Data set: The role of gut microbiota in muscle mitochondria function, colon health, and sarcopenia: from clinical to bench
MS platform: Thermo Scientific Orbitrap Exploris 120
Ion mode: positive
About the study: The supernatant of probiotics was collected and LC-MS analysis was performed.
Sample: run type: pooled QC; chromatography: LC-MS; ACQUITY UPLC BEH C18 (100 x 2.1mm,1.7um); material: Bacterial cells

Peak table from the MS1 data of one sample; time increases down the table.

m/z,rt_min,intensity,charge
555.9,1.78,1.1e6,-
686.1,1.78,1.0e6,-
952.6,1.78,9.9e5,-
598.4,1.78,9.5e5,-
176.0,1.78,9.4e5,-
710.5,1.78,9.1e5,-
732.5,1.78,8.6e5,-
460.3,1.78,8.4e5,-
126.1,1.78,7.2e5,-
269.1,1.78,6.2e5,-
762.2,1.78,5.3e5,-
314.1,1.79,3.0e6,1
424.2,1.80,2.5e6,1
536.3,1.80,1.7e6,1
556.3,1.80,1.6e6,-
749.2,1.80,1.0e6,-
791.8,1.80,7.0e5,-
641.1,1.80,6.3e5,-
1038.7,1.80,6.1e5,-
668.4,1.80,5.3e5,-
446.2,1.80,5.0e5,-
287.1,1.80,4.8e5,-
509.3,1.81,7.1e6,1
505.3,1.81,3.9e6,-
509.8,1.81,3.4e6,-
283.1,1.81,3.2e6,1
525.2,1.81,2.8e6,-
734.1,1.81,2.3e6,-
1090.7,1.81,1.4e6,1
234.2,1.81,1.3e6,-
709.5,1.81,1.2e6,-
724.8,1.81,8.9e5,-
72.1,1.81,7.7e5,-
440.2,1.81,7.6e5,-
270.1,1.81,6.7e5,-
725.1,1.81,6.2e5,-
216.2,1.81,6.1e5,-
597.4,1.82,5.1e6,-
747.8,1.82,4.9e6,1
195.1,1.82,4.5e6,-
